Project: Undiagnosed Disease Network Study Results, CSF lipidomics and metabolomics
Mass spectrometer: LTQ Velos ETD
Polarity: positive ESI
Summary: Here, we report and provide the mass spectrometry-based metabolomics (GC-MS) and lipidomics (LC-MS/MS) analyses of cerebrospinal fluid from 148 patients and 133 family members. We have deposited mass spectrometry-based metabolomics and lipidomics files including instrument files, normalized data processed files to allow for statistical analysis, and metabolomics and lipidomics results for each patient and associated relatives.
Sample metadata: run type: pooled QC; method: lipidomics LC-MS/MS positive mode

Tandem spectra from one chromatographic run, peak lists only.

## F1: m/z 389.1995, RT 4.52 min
175.016 6
176.019 3
177.021 3
193.917 2
232.082 3
233.086 3
276.073 4
277.072 4
313.163 2
331.131 3
332.135 28
333.137 100
365.082 2
389.199 14

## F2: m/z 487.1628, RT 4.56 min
375.110 11
425.185 4
426.141 12
427.287 3
431.206 100
469.343 4

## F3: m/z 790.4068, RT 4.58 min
197.221 6
403.372 7
407.487 4
419.354 6
425.124 15
445.420 5
456.062 6
466.062 5
469.401 5
584.087 7
732.665 6
754.253 5
773.506 100
774.119 13

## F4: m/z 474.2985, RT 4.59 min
109.092 3
141.136 3
353.246 5
385.174 5
387.177 100
388.187 7
397.273 3
399.401 4
402.282 3
423.320 4
439.337 9
455.352 3
456.363 15
457.359 18

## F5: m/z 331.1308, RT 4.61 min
83.057 11
101.076 4
175.005 67
181.004 5
227.081 8
231.023 40
275.040 100
283.143 1
301.051 2
313.182 1

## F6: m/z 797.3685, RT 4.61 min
409.176 75
410.179 100
411.182 73
697.300 1
766.340 1
767.344 3

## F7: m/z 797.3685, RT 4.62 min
409.245 75
410.201 100
411.165 72
767.490 1

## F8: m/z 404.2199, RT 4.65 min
168.105 9
209.240 7
263.202 8
311.109 7
327.168 14
344.278 8
346.384 13
348.095 11
349.179 8
355.291 7
369.009 20
386.146 9
387.170 100
390.241 7

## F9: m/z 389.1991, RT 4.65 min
151.961 2
175.016 7
176.019 6
177.020 5
204.985 2
231.080 4
232.081 3
233.084 6
276.071 4
277.075 6
332.134 31
333.137 100
338.687 2
389.199 14

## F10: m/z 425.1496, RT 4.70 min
195.042 3
214.083 1
313.123 2
325.088 10
331.128 1
343.098 12
361.109 3
365.147 1
365.196 1
383.158 3
395.132 2
401.174 1
413.142 1
425.148 100

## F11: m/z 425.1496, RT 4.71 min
194.999 11
295.178 10
325.060 65
351.244 11
363.302 10
365.121 43
367.221 12
379.213 15
383.013 13
389.285 11
395.096 50
406.332 11
407.201 100
408.285 23

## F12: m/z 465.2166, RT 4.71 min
97.005 15
173.036 9
181.063 52
229.099 100
239.084 6
283.146 7
285.162 36
331.131 54
369.219 76
377.093 21
387.222 37
409.118 8
415.181 30
433.155 54
